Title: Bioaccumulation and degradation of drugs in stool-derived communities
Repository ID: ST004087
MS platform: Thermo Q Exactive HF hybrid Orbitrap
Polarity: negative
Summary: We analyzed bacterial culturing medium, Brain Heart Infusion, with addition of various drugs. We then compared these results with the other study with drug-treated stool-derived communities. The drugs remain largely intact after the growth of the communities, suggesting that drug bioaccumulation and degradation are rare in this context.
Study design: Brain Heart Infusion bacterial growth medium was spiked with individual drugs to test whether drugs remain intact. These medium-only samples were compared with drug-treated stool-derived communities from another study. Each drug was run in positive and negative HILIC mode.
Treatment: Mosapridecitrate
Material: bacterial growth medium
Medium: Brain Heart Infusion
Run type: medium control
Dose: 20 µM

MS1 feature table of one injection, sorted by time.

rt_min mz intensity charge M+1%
0.42 174.056 8.6e5 - -
0.42 215.038 8.0e5 - -
0.42 209.004 7.9e5 - -
0.42 299.161 7.7e5 - -
0.42 428.186 7.5e5 1 19
0.42 176.997 7.4e5 - -
0.42 241.010 7.0e5 - -
0.42 172.080 6.7e5 - -
0.42 313.177 6.7e5 - -
0.42 214.108 6.6e5 - -
0.42 291.200 6.4e5 1 18
0.42 92.995 5.8e5 - -
0.42 153.019 5.8e5 - -
0.42 459.280 5.8e5 - -
0.42 191.013 5.7e5 - -
0.42 128.996 5.5e5 - -
0.42 137.024 5.4e5 - -
0.42 228.160 5.2e5 - -
0.42 172.991 5.1e5 - -
0.42 255.026 4.5e5 - -
0.42 273.017 4.0e5 - -
0.42 214.145 4.0e5 - -
0.42 132.029 3.8e5 - -
0.42 109.029 3.4e5 - -
0.42 205.029 3.4e5 - -
0.42 262.145 3.3e5 - -
0.42 179.035 3.2e5 - -
0.42 230.946 3.1e5 - -
0.42 173.093 2.9e5 - -
0.42 237.035 2.9e5 - -
0.42 141.016 2.7e5 - -
0.42 207.008 2.7e5 - -
0.42 264.012 2.6e5 - -
0.42 267.010 2.5e5 - -
0.42 341.208 2.5e5 - -
0.42 301.012 2.4e5 - -
0.42 271.021 2.4e5 - -
0.42 221.024 2.4e5 - -
0.42 239.015 2.4e5 - -
0.42 188.071 2.4e5 - -
0.42 319.231 2.3e5 - -
0.42 282.959 2.3e5 - -
0.42 313.032 2.3e5 - -
0.42 173.023 2.2e5 - -
0.42 251.015 2.2e5 - -
0.42 171.007 2.1e5 - -
0.42 283.021 2.1e5 - -
0.42 315.028 2.0e5 - -
0.42 483.103 1.9e5 - -
0.42 289.012 1.8e5 - -
0.42 269.006 1.7e5 - -
0.42 204.993 1.7e5 - -
0.42 345.038 1.6e5 - -
0.42 175.002 1.6e5 - -
0.42 299.016 1.6e5 - -
0.42 295.041 1.6e5 - -
0.42 152.996 1.6e5 - -
0.42 145.008 1.6e5 - -
0.42 335.034 1.6e5 - -
0.42 202.051 1.6e5 - -
0.42 319.003 1.6e5 - -
0.42 395.034 1.5e5 - -
0.42 321.018 1.5e5 - -
0.42 219.008 1.5e5 - -
0.42 351.009 1.5e5 - -
0.42 151.059 1.5e5 - -
0.42 317.006 1.5e5 - -
0.42 224.999 1.5e5 - -
0.42 165.066 1.4e5 - -
0.42 413.026 1.4e5 - -
0.42 248.960 1.4e5 - -
0.42 119.024 1.4e5 - -
0.42 253.031 1.3e5 - -
0.42 363.029 1.3e5 - -
0.42 353.025 1.3e5 - -
0.42 365.024 1.3e5 - -
0.43 229.098 1.4e6 1 16
0.43 153.022 9.5e5 - -
0.43 186.040 9.1e5 - -
0.43 191.019 8.7e5 - -
0.43 226.018 7.0e5 - -
0.43 249.153 6.8e5 - -
0.43 235.926 6.4e5 - -
0.43 224.935 5.7e5 - -
0.43 201.022 5.4e5 - -
0.43 217.018 5.1e5 - -
0.43 354.240 4.7e5 - -
0.43 102.948 4.5e5 - -
0.43 305.216 4.4e5 - -
0.43 249.985 3.9e5 - -
0.43 299.919 3.7e5 - -
0.43 230.013 3.4e5 - -
0.43 165.019 3.3e5 - -
0.43 239.997 3.2e5 - -
0.43 329.234 3.2e5 - -
0.43 188.002 2.8e5 - -
0.43 311.169 2.6e5 - -
0.43 212.002 2.5e5 - -
0.43 309.044 2.1e5 - -
0.43 236.999 2.0e5 - -
0.43 325.185 2.0e5 - -
0.43 331.022 1.9e5 - -
0.43 249.018 1.9e5 - -
0.43 252.948 1.8e5 - -
0.43 179.001 1.8e5 - -
0.43 247.120 1.3e5 - -
0.43 299.197 1.3e5 - -
0.43 142.995 1.3e5 - -
0.43 157.011 1.3e5 - -
0.43 189.931 1.3e5 - -
0.43 201.017 1.3e5 - -
0.44 183.848 5.1e5 - -
0.44 185.845 3.8e5 - -
0.44 336.859 2.7e5 - -
0.44 167.046 2.7e5 - -
0.44 144.943 1.9e5 - -
0.44 116.034 1.7e5 - -
0.44 263.083 1.5e5 - -
0.45 181.098 1.5e6 1 7
0.45 213.070 8.4e5 - -
0.45 175.061 7.9e5 - -
0.45 128.948 7.8e5 - -
0.45 173.926 3.1e5 - -
0.45 199.108 2.3e5 - -
0.45 139.006 1.9e5 - -
0.45 119.975 1.8e5 - -
0.45 437.291 1.6e5 - -
0.45 268.109 1.4e5 - -
0.45 127.952 1.3e5 - -
0.45 94.994 1.3e6 - -
0.45 187.861 7.4e5 - -
0.45 130.943 7.2e5 - -
0.45 189.858 5.0e5 - -
0.45 257.819 3.7e5 - -
0.45 129.019 3.5e5 - -
0.45 255.822 3.3e5 - -
0.45 180.899 2.7e5 - -
0.45 256.131 2.1e5 - -
0.45 248.922 1.8e5 - -
0.45 277.062 1.6e5 - -
0.45 170.870 1.5e5 - -
0.45 292.107 1.4e5 - -
0.45 197.808 1.3e5 - -
0.46 242.013 5.8e5 - -
0.46 164.836 5.4e5 - -
0.46 146.965 3.4e5 - -
0.46 151.051 2.6e5 - -
0.46 102.956 1.8e5 - -
0.46 136.909 1.7e5 - -
0.46 129.975 1.7e5 - -
0.46 82.939 1.4e5 - -
0.46 221.903 1.4e5 - -
0.46 99.925 1.3e5 - -
0.47 214.087 1.3e6 1 13
0.47 116.928 1.2e6 - -
0.47 222.113 5.8e5 - -
0.47 215.033 4.9e5 - -
0.47 198.150 3.5e5 - -
0.47 167.931 3.4e5 - -
0.47 115.003 3.3e5 - -
0.47 225.061 2.7e5 - -
0.47 240.911 2.5e5 - -
0.47 204.027 2.4e5 - -
0.47 96.959 2.2e5 - -
0.47 128.959 2.0e5 - -
0.47 377.086 1.6e5 - -
0.47 119.946 1.6e5 - -
0.47 359.088 1.6e5 - -
0.47 92.050 1.6e5 - -
0.47 117.928 1.5e5 - -
0.47 231.089 1.5e6 1 13
0.47 208.098 1.3e6 - -
0.47 184.134 8.7e5 - -
0.47 189.040 5.7e5 - -
0.47 198.059 3.4e5 - -
0.47 140.985 2.9e5 - -
0.47 152.071 2.5e5 - -
0.47 421.187 2.2e5 - -
0.47 132.867 2.0e5 - -
0.47 210.113 1.8e5 - -
0.47 240.124 1.6e5 - -
0.47 229.937 1.6e5 - -
0.47 217.030 1.5e5 - -
0.48 172.080 1.1e6 - -
0.48 313.177 1.1e6 1 17
0.48 173.081 1.0e6 - -
0.48 276.124 9.4e5 1 19
0.48 112.040 4.8e5 - -
0.48 262.109 4.5e5 - -
0.48 170.118 4.2e5 - -
0.48 194.082 4.1e5 - -
0.48 194.046 2.9e5 - -
0.48 216.070 2.4e5 - -
0.48 274.109 1.7e5 - -
0.48 141.055 1.3e5 - -
0.49 159.102 1.4e6 1 11
0.49 138.055 1.2e6 - -
0.49 228.160 9.8e5 - -
0.49 226.108 9.0e5 1 13
0.49 260.096 6.5e5 - -
0.49 158.064 3.9e5 - -
0.49 258.052 2.9e5 - -
0.49 206.064 2.8e5 - -
0.49 256.098 2.8e5 - -
0.49 285.071 2.7e5 - -
0.49 325.966 2.7e5 - -
0.49 380.157 2.5e5 - -
0.49 154.050 2.5e5 - -
0.49 171.066 2.0e5 - -
0.49 137.035 1.8e5 - -
0.49 266.140 1.6e5 - -
0.49 183.066 1.4e5 - -
0.49 349.154 1.4e5 - -
0.49 352.224 1.3e5 - -
0.49 214.145 1.2e6 1 12
0.49 268.081 1.1e6 1 13
0.49 341.021 6.4e5 1 17
0.49 115.039 5.8e5 - -
0.49 300.018 3.6e5 - -
0.49 128.107 3.5e5 - -
0.49 423.176 3.3e5 - -
0.49 182.118 3.1e5 - -
0.49 248.093 2.9e5 - -
0.49 500.262 2.4e5 - -
0.49 157.086 2.2e5 - -
0.49 325.176 1.9e5 - -
0.49 332.135 1.9e5 - -
0.49 306.036 1.7e5 - -
0.49 169.050 1.7e5 - -
0.49 233.043 1.7e5 - -
0.49 201.090 1.7e5 - -
0.49 237.124 1.6e5 - -
0.49 327.963 1.6e5 - -
0.49 336.068 1.6e5 - -
0.49 346.024 1.4e5 - -
0.50 401.193 8.2e5 - -
0.50 190.087 8.0e5 1 12
0.50 145.086 5.3e5 - -
0.50 212.093 5.3e5 - -
0.50 283.076 4.6e5 - -
0.50 242.082 3.1e5 - -
0.50 387.178 2.7e5 - -
0.50 168.102 2.5e5 - -
0.50 353.101 2.0e5 - -
0.50 311.169 1.6e5 - -
0.51 239.140 1.2e6 1 18
0.51 401.230 9.2e5 - -
0.51 262.145 7.8e5 1 17
0.51 239.997 2.5e5 - -
0.51 268.117 2.3e5 - -
0.51 347.162 2.1e5 - -
0.51 341.136 1.7e5 - -
0.52 98.024 1.4e6 - -
0.52 162.055 9.1e5 - -
0.52 153.022 4.3e5 - -
0.52 387.214 2.9e5 - -
0.52 248.129 2.4e5 - -
0.52 269.060 2.3e5 - -
0.52 314.122 2.3e5 - -
0.52 201.113 1.9e5 - -
0.52 236.106 1.8e5 - -
0.52 435.214 1.8e5 - -
0.52 331.133 1.8e5 - -
0.52 333.146 1.7e5 - -
0.52 250.120 1.7e5 - -
0.52 272.114 1.6e5 - -
0.52 343.049 1.0e6 - -
0.52 172.061 9.7e5 - -
0.52 285.146 8.4e5 1 18
0.52 255.171 6.2e5 - -
0.52 157.050 6.0e5 - -
0.52 244.098 4.9e5 1 19
0.52 259.192 4.0e5 - -
0.52 194.996 3.8e5 - -
0.52 370.068 3.4e5 - -
0.52 231.160 2.2e5 - -
0.52 269.187 1.9e5 - -
0.52 256.119 1.8e5 - -
0.52 255.135 1.6e5 - -
0.52 213.993 1.6e5 - -
0.52 114.092 1.5e5 - -
0.52 246.117 1.5e5 - -
0.52 179.071 1.4e5 - -
0.53 127.039 1.6e6 - -
0.53 187.097 1.2e6 - -
0.53 128.948 1.1e6 - -
0.53 225.124 8.1e5 1 13
0.53 139.003 6.4e5 - -
0.53 199.058 5.3e5 - -
0.53 93.034 3.9e5 - -
0.53 178.050 3.7e5 - -
0.53 230.996 3.2e5 - -
0.53 391.034 3.2e5 - -
0.53 143.034 2.9e5 - -
0.53 119.975 2.3e5 - -
0.53 181.061 2.1e5 - -
0.53 388.225 2.1e5 - -
0.53 267.135 2.1e5 - -
0.53 232.101 2.0e5 - -
0.53 199.097 1.9e5 - -
0.53 241.119 1.5e5 - -
0.54 354.240 8.2e5 1 17
0.54 224.093 5.6e5 - -
0.54 110.024 5.0e5 - -
0.54 230.082 4.8e5 - -
0.54 177.040 4.5e5 - -
0.54 152.035 4.4e5 - -
0.54 214.072 4.4e5 - -
0.54 283.130 4.3e5 - -
0.54 269.114 3.1e5 - -
0.54 253.119 2.4e5 - -
0.54 253.002 2.3e5 - -
0.54 396.214 2.2e5 - -
0.54 297.145 2.2e5 - -
0.54 464.163 1.9e5 - -
0.54 157.067 1.9e5 - -
0.54 97.065 1.4e5 - -
0.54 133.013 1.3e5 - -
0.54 238.108 1.3e6 - -
0.54 512.148 3.3e5 - -
0.54 329.234 3.1e5 - -
0.54 273.125 3.0e5 - -
0.54 466.160 2.2e5 - -
0.54 292.119 2.0e5 - -
0.54 242.103 1.8e5 - -
0.54 223.109 1.8e5 - -
0.54 123.056 1.7e5 - -
0.54 188.986 1.7e5 - -
0.54 272.134 1.6e5 - -
0.54 202.929 1.6e5 - -
0.54 230.140 1.3e5 - -
0.55 124.040 4.7e5 - -
0.55 355.128 3.8e5 - -
0.55 383.202 3.1e5 - -
0.55 188.897 2.7e5 - -
0.55 164.986 2.5e5 - -
0.55 358.166 2.5e5 - -
0.55 241.156 2.4e5 - -
0.55 299.198 2.4e5 - -
0.55 254.103 2.0e5 - -
0.55 190.894 1.9e5 - -
0.55 179.046 1.8e5 - -
0.55 227.104 1.8e5 - -
0.55 272.000 1.6e5 - -
0.55 369.144 1.6e5 - -
0.55 111.044 1.5e5 - -
0.55 355.092 1.4e5 - -
0.55 302.140 1.4e5 - -
0.55 399.176 1.4e5 - -
0.56 126.019 9.4e5 - -
0.56 228.124 8.2e5 - -
0.56 242.013 7.0e5 - -
0.56 173.081 7.0e5 - -
0.56 330.135 6.7e5 - -
0.56 71.013 3.7e5 - -
0.56 309.146 3.5e5 - -
0.56 340.224 2.6e5 - -
0.56 143.071 2.5e5 - -
0.56 396.250 1.8e5 - -
0.56 319.166 1.8e5 - -
0.56 281.026 1.6e5 - -
0.56 211.108 1.5e5 - -
0.56 278.140 1.4e5 - -
0.56 213.038 1.4e5 - -
0.56 285.182 9.6e5 1 13
0.56 95.024 9.5e5 - -
0.56 271.130 9.3e5 - -
0.56 250.108 5.7e5 - -
0.56 437.291 2.6e5 - -
0.56 309.125 2.6e5 - -
0.56 385.160 2.4e5 - -
0.56 258.098 1.9e5 - -
0.56 329.172 1.9e5 - -
0.56 322.177 1.9e5 - -
0.56 266.016 1.7e5 - -
0.56 252.948 1.6e5 - -
0.56 421.186 1.5e5 - -
0.56 274.109 1.5e5 - -
0.56 292.130 1.4e5 - -
0.56 196.098 1.3e5 - -
0.56 258.008 1.3e5 - -
0.57 167.034 8.4e5 - -
0.57 153.030 7.2e5 - -
0.57 182.009 6.7e5 - -
0.57 275.140 5.5e5 - -
0.57 174.059 3.5e5 - -
0.57 138.019 3.1e5 - -
0.57 321.148 2.2e5 - -
0.57 249.008 2.2e5 - -
0.57 109.040 1.9e5 - -
0.57 315.099 1.8e5 - -
0.57 208.061 1.8e5 - -
0.57 124.991 1.4e5 - -
0.57 407.072 1.4e5 - -
0.57 94.029 1.3e5 - -
0.58 271.167 1.0e6 1 14
0.58 216.980 5.4e5 - -
0.58 185.042 4.3e5 - -
0.58 205.073 4.0e5 - -
0.58 273.088 3.1e5 - -
